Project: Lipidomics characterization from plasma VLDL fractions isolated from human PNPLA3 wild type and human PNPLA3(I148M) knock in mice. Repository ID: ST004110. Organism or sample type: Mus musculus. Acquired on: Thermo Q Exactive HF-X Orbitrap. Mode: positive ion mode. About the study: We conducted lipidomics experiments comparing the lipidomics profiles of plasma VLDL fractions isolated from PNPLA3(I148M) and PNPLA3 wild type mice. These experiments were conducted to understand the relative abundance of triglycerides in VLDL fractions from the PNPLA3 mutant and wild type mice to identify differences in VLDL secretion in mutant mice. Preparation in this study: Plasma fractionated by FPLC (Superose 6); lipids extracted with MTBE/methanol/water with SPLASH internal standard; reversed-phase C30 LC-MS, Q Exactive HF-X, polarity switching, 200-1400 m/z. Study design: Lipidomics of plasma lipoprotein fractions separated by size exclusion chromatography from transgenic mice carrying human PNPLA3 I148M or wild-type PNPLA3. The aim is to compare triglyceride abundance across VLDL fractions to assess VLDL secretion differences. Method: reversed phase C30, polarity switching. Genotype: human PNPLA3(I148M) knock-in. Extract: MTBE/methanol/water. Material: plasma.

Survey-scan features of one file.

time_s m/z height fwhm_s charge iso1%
1182 264.181 1.3e5 67 - -
1182 267.144 1.3e5 6 - -
1182 230.248 1.2e5 6 - -
1182 354.285 1.1e5 9 - -
1183 660.610 1.5e5 13 - -
1184 791.692 1.7e5 25 - -
1184 477.478 1.3e5 13 - -
1184 535.502 1.2e5 18 - -
1185 226.951 3.1e5 297 - -
1185 214.050 1.5e5 17 - -
1185 216.159 1.4e5 16 - -
1185 217.120 1.4e5 23 - -
1185 295.224 1.1e5 18 - -
1186 323.219 1.6e5 33 - -
1186 286.238 1.5e5 27 - -
1186 291.254 1.4e5 11 - -
1187 744.674 1.8e5 83 - -
1187 378.321 1.8e5 24 - -
1187 740.703 1.4e5 4 - -
1187 235.191 1.2e5 18 - -
1188 973.726 1.9e5 3 - -
1188 766.717 1.7e5 18 - -
1188 432.238 1.4e5 7 - -
1188 281.160 1.3e5 9 - -
1188 230.175 1.3e5 35 - -
1188 409.312 3.1e5 192 - -
1188 689.692 1.4e5 18 - -
1189 408.332 1.6e5 38 - -
1189 293.209 1.4e5 82 - -
1189 270.156 1.2e5 8 - -
1189 672.526 1.1e5 17 - -
1190 232.154 2.2e5 240 - -
1190 679.635 1.9e5 54 - -
1190 255.145 1.8e5 67 - -
1190 257.114 1.6e5 18 - -
1190 429.319 1.5e5 12 - -
1190 276.157 1.3e5 13 - -
1190 369.350 1.3e5 5 - -
1190 510.404 1.2e5 30 - -
1191 313.198 1.9e5 108 - -
1191 265.132 1.8e5 5 - -
1191 297.167 1.6e5 402 - -
1191 337.160 1.5e5 38 - -
1191 477.478 1.4e5 9 - -
1191 222.135 1.4e5 82 - -
1191 341.112 1.3e5 5 - -
1192 341.266 3.8e5 472 - -
1192 873.695 2.9e5 10 1 66
1192 665.599 1.9e5 62 - -
1192 340.332 1.6e5 68 - -
1192 925.715 1.6e5 10 - -
1192 297.203 1.4e5 13 - -
1192 244.140 1.4e5 14 - -
1192 293.172 1.4e5 60 - -
1192 207.149 1.4e5 4 - -
1192 210.085 1.3e5 19 - -
1192 262.050 1.3e5 21 - -
1192 373.183 1.3e5 20 - -
1192 216.146 1.2e5 7 - -
1192 257.172 1.2e5 11 - -
1192 354.285 1.1e5 4 - -
1192 211.169 1.1e5 8 - -
1193 339.214 1.8e5 9 - -
1193 689.643 1.8e5 31 - -
1193 843.727 1.6e5 12 - -
1193 343.246 1.5e5 18 - -
1193 275.147 1.4e5 11 - -
1193 406.293 1.3e5 11 - -
1193 291.254 1.3e5 4 - -
1194 414.270 1.7e5 186 - -
1194 222.171 1.6e5 18 - -
1194 266.148 1.5e5 86 - -
1194 204.124 1.3e5 8 - -
1194 430.364 1.3e5 16 - -
1194 432.238 1.1e5 3 - -
1195 923.711 4.0e5 7 1 91
1195 801.495 1.8e5 38 - -
1195 989.794 1.7e5 4 - -
1195 265.003 1.4e5 10 - -
1195 302.234 1.2e5 29 - -
1195 816.712 1.6e5 4 - -
1195 218.108 1.6e5 36 - -
1195 259.152 1.3e5 7 - -
1195 341.157 1.2e5 13 - -
1196 942.755 2.6e5 4 1 73
1196 295.224 1.3e5 10 - -
1196 201.123 1.3e5 6 - -
1197 224.150 1.8e5 111 - -
1197 277.202 1.5e5 29 - -
1197 353.230 1.3e5 5 - -
1197 262.113 1.3e5 6 - -
1198 483.272 1.6e5 41 - -
1198 224.943 1.6e5 13 - -
1198 283.070 1.3e5 11 - -
1198 281.160 1.2e5 10 - -
1199 965.793 2.2e5 12 - -
1199 278.160 1.7e5 24 - -
1199 945.832 1.6e5 6 - -
1199 270.142 1.5e5 21 - -
1199 875.756 1.4e5 14 - -
1199 549.537 1.4e5 52 - -
1199 329.157 1.2e5 12 - -
1200 272.155 3.1e5 257 - -
1200 877.783 2.4e5 4 - -
1200 814.715 2.0e5 79 - -
1200 323.145 1.9e5 273 - -
1200 214.050 1.5e5 13 - -
1200 211.144 1.5e5 5 - -
1200 341.112 1.2e5 7 - -
1201 214.180 1.8e5 103 - -
1201 228.146 1.4e5 10 - -
1201 289.116 1.2e5 9 - -
1202 313.996 2.0e5 245 - -
1202 248.187 1.9e5 104 - -
1202 320.256 1.7e5 65 - -
1202 634.634 1.3e5 9 - -
1202 251.125 1.3e5 9 - -
1202 476.307 1.2e5 7 - -
1202 369.349 1.1e5 5 - -
1203 204.160 2.0e5 219 - -
1203 265.202 1.9e5 289 - -
1203 360.324 1.4e5 6 - -
1203 323.182 1.4e5 15 - -
1203 453.398 1.9e5 35 - -
1203 302.234 1.5e5 5 - -
1203 746.563 1.4e5 9 - -
1203 354.285 1.1e5 5 - -
1204 740.702 2.1e5 17 - -
1204 217.120 1.4e5 13 - -
1204 211.169 1.1e5 10 - -
1204 279.144 1.1e5 8 - -
1204 901.716 1.1e5 9 - -
1205 216.159 1.3e5 5 - -
1205 620.599 1.3e5 16 - -
1205 675.659 1.1e5 8 - -
1206 271.176 1.5e5 16 - -
1206 204.124 1.3e5 12 - -
1207 994.787 3.6e5 5 1 79
1207 873.695 3.2e5 8 1 70
1207 437.193 2.1e5 137 - -
1207 263.187 1.8e5 54 - -
1207 713.656 1.7e5 19 - -
1207 667.662 1.4e5 6 - -
1208 842.723 3.3e5 8 1 71
1208 923.711 1.9e5 4 - -
1208 309.131 1.6e5 326 - -
1208 335.978 1.5e5 14 - -
1208 440.385 1.2e5 5 - -
1208 329.245 1.1e5 11 - -
1209 973.726 2.5e5 5 - -
1209 518.260 1.6e5 9 - -
1210 313.117 2.4e5 236 - -
1210 679.635 2.2e5 32 - -
1210 267.157 1.7e5 29 - -
1210 381.340 1.5e5 12 - -
1210 291.254 1.4e5 12 - -
1210 304.121 1.4e5 10 - -
1210 249.133 1.3e5 8 - -
1210 216.146 1.2e5 12 - -
1211 360.180 1.4e5 17 - -
1211 1071.940 1.2e5 6 - -
1211 992.812 3.1e5 9 - -
1211 927.731 2.9e5 12 - -
1211 906.755 2.7e5 5 1 72
1211 823.679 2.7e5 12 - -
1211 770.690 2.3e5 90 - -
1211 421.352 2.3e5 20 - -
1211 240.145 1.9e5 375 - -
1211 409.198 1.9e5 93 - -
1211 207.149 1.6e5 9 - -
1211 686.656 1.2e5 17 - -
1212 877.784 3.1e5 4 - -
1212 751.633 1.8e5 89 - -
1212 341.230 1.5e5 12 - -
1212 335.219 1.4e5 34 - -
1212 245.161 1.4e5 8 - -
1212 228.146 1.4e5 6 - -
1213 215.139 1.8e5 9 - -
1213 672.526 1.0e5 6 - -
1214 266.197 2.0e5 224 - -
1214 542.427 1.9e5 225 - -
1214 339.214 1.5e5 10 - -
1214 225.207 1.1e5 9 - -
1215 210.099 1.6e5 22 - -
1215 797.663 1.2e5 4 - -
1216 231.135 1.9e5 31 - -
1217 891.685 2.1e5 5 - -
1217 266.147 1.7e5 30 - -
1217 969.892 1.5e5 14 - -
1217 689.643 1.5e5 18 - -
1217 281.172 1.3e5 8 - -
1217 272.186 1.3e5 5 - -
1217 302.234 1.3e5 11 - -
1218 619.596 3.3e5 93 - -
1218 551.241 2.6e5 139 - -
1218 282.117 2.1e5 28 - -
1219 965.794 3.3e5 10 1 69
1219 880.718 3.1e5 4 - -
1219 943.799 1.8e5 5 - -
1219 343.246 1.7e5 6 - -
1219 261.242 1.6e5 50 - -
1219 279.144 1.3e5 9 - -
1219 205.075 2.4e5 287 - -
1219 265.239 2.3e5 288 - -
1219 229.105 1.9e5 30 - -
1219 406.293 1.6e5 21 - -
1219 321.264 1.5e5 30 - -
1220 949.727 3.9e5 5 1 51
1220 309.203 1.7e5 12 - -
1220 444.324 1.6e5 24 - -
1220 669.629 1.3e5 7 - -
1221 972.795 3.2e5 9 - -
1221 761.672 2.6e5 29 - -
1221 329.193 2.2e5 441 - -
1221 590.607 1.9e5 11 - -
1221 719.650 1.6e5 16 - -
1222 766.718 2.1e5 35 - -
1222 432.281 1.9e5 283 - -
1222 210.085 1.8e5 10 - -
1222 325.198 1.7e5 31 - -
1222 466.377 1.5e5 13 - -
1222 429.319 1.4e5 15 - -
1223 443.183 3.9e5 146 - -
1223 350.266 3.7e5 159 - -
1223 917.699 3.1e5 6 - -
1223 279.106 2.6e5 154 - -
1223 659.604 2.3e5 285 - -
1223 420.332 2.0e5 19 - -
1223 224.942 2.0e5 15 - -
1223 213.171 1.7e5 71 - -
1223 477.478 1.6e5 21 - -
1223 281.233 1.5e5 11 - -
1223 241.070 1.5e5 10 - -
1223 240.153 1.5e5 15 - -
1223 212.176 1.4e5 18 - -
1223 311.145 1.4e5 7 - -
1223 204.124 1.3e5 12 - -
1224 517.257 3.9e5 152 - -
1224 740.578 2.0e5 41 - -
1224 744.673 1.9e5 24 - -
1224 637.625 1.8e5 18 - -
1224 675.659 1.6e5 9 - -
1224 261.196 1.5e5 17 - -
1225 280.097 2.7e5 206 - -
1225 224.150 1.6e5 15 - -
1226 432.238 1.5e5 26 - -
1226 407.335 1.5e5 7 - -
1226 353.155 3.0e5 147 - -
1226 372.280 1.7e5 17 - -
1226 240.108 1.5e5 10 - -
1226 244.140 1.5e5 22 - -
1226 243.091 1.4e5 10 - -
1226 207.149 1.3e5 5 - -
1226 291.254 1.3e5 16 - -
1227 392.313 3.2e5 153 - -
1227 209.165 1.9e5 140 - -
1227 662.665 1.8e5 6 - -
1227 286.238 1.7e5 17 - -
1227 257.136 1.6e5 44 - -
1227 252.145 1.6e5 10 - -
1227 518.260 1.4e5 11 - -
1228 759.673 3.2e5 70 - -
1228 254.161 2.4e5 18 - -
1228 931.917 2.4e5 5 - -
1228 425.366 2.3e5 164 - -
1228 726.611 2.2e5 76 - -
1228 967.716 2.1e5 4 - -
1228 743.678 1.6e5 19 - -
1228 590.607 1.4e5 9 - -
1229 832.740 4.3e5 6 1 53
1229 297.122 3.9e5 151 - -
1229 215.079 3.8e5 134 - -
1229 951.886 2.8e5 4 1 55
1229 215.175 1.7e5 5 - -
1229 212.139 1.6e5 17 - -
1229 214.180 1.4e5 12 - -
1229 1071.939 1.4e5 9 - -
1229 341.157 1.4e5 24 - -
1229 263.187 1.3e5 12 - -
1230 230.187 3.0e5 3 - -
1230 806.724 2.4e5 10 - -
1230 241.129 2.1e5 292 - -
1230 338.217 1.8e5 321 - -
1230 230.195 1.8e5 4 - -
1230 270.142 1.7e5 12 - -
1230 320.256 1.6e5 20 - -
1230 373.183 1.6e5 30 - -
1230 230.439 1.6e5 3 - -
1230 272.185 1.6e5 12 - -
1231 973.804 3.9e5 10 1 57
1231 406.329 3.7e5 244 - -
1231 963.813 2.5e5 3 - -
1231 226.099 2.4e5 188 - -
1231 988.813 2.2e5 3 - -
1231 224.943 1.9e5 14 - -
1231 280.176 1.5e5 7 - -
1231 323.219 1.4e5 42 - -
1232 351.330 2.0e5 448 - -
1232 668.619 1.5e5 6 - -
1232 751.633 1.4e5 6 - -
1232 210.170 1.2e5 5 - -
1233 589.603 3.4e5 85 - -
1233 307.249 1.7e5 129 - -
1233 251.125 1.6e5 19 - -
1233 281.160 1.4e5 26 - -
1233 717.724 1.4e5 11 - -
1233 972.802 3.7e5 10 - -
1233 863.711 2.1e5 5 - -
1233 278.160 1.5e5 14 - -
1233 644.495 1.4e5 5 - -
1233 549.537 1.4e5 15 - -
1234 271.176 1.6e5 7 - -
1234 518.260 1.3e5 4 - -
1235 252.181 1.6e5 18 - -
1236 221.176 2.2e5 324 - -
1236 369.261 1.3e5 6 - -
1237 266.173 2.3e5 205 - -
1237 321.264 1.9e5 17 - -
1237 207.149 1.4e5 7 - -
1238 344.228 3.0e5 245 - -
1238 419.315 1.7e5 7 - -
1239 373.183 1.7e5 13 - -
1239 277.069 1.6e5 12 - -
1239 279.144 1.6e5 4 - -
1239 252.145 1.5e5 4 - -
1239 339.214 1.3e5 6 - -
1240 934.787 2.5e5 4 - -
1240 240.171 2.1e5 145 - -
1240 221.101 1.9e5 32 - -
1240 615.488 1.6e5 9 - -
1240 261.242 1.5e5 14 - -
1240 917.700 3.2e5 5 - -
1240 214.130 3.1e5 159 - -
1240 953.756 2.2e5 9 - -
1240 226.130 2.1e5 352 - -
1240 224.188 1.8e5 4 - -
1240 381.340 1.6e5 10 - -
1240 542.427 1.6e5 24 - -
1240 222.135 1.5e5 8 - -
1240 369.350 1.5e5 9 - -
1241 995.831 2.1e5 4 - -
1241 943.717 2.0e5 5 - -
1241 311.145 1.6e5 9 - -
1241 224.150 1.5e5 12 - -
1241 229.105 1.5e5 11 - -
1241 739.704 1.2e5 7 - -
1242 786.685 3.7e5 117 - -
1242 882.754 3.0e5 4 - -
1242 637.625 2.0e5 6 - -
1242 309.203 2.0e5 16 - -
1242 204.159 1.6e5 23 - -
1243 337.234 2.3e5 271 - -
1243 343.245 1.8e5 21 - -
1243 224.194 1.4e5 5 - -
1244 249.156 2.0e5 16 - -
1244 282.117 1.6e5 17 - -
1244 438.228 1.5e5 12 - -
1245 393.333 3.1e5 64 - -
1245 421.352 2.1e5 36 - -
1245 590.607 1.8e5 9 - -
1245 628.500 1.5e5 10 - -
1245 240.153 1.4e5 14 - -
1246 867.685 3.4e5 4 1 62
1246 212.159 2.7e5 32 - -
1246 211.684 2.1e5 4 - -
1246 293.172 1.8e5 27 - -
1246 279.157 1.6e5 4 - -
1246 408.332 1.6e5 27 - -
1246 281.172 1.4e5 5 - -
1247 934.786 2.9e5 3 - -
1247 891.776 2.2e5 9 - -
1247 279.144 1.9e5 17 - -
1247 293.208 1.9e5 10 - -
1247 245.136 1.7e5 142 - -
1247 294.939 1.4e5 6 - -
1247 289.162 3.1e5 89 - -
1247 231.135 2.6e5 33 - -
1247 341.157 1.6e5 27 - -
1248 661.661 3.0e5 43 - -
1248 201.160 2.9e5 35 - -
1248 455.377 2.9e5 348 - -
1248 265.091 2.8e5 83 - -
1248 675.659 2.8e5 28 - -
1248 1071.940 2.4e5 17 - -
1248 309.167 2.3e5 6 - -
1248 294.155 2.3e5 158 - -
1248 248.187 2.1e5 6 - -
1248 717.724 2.0e5 28 - -
1248 240.145 1.9e5 5 - -
1248 270.142 1.9e5 24 - -
1248 421.365 1.8e5 8 - -
1249 339.345 4.1e5 67 - -
1249 224.949 3.1e5 4 - -
1249 952.814 3.0e5 9 - -
1249 363.310 2.9e5 44 - -
1249 269.172 2.6e5 712 - -
1249 341.193 2.5e5 36 - -
1249 343.224 2.5e5 57 - -
1249 855.745 2.5e5 6 - -
1249 243.156 2.4e5 382 - -
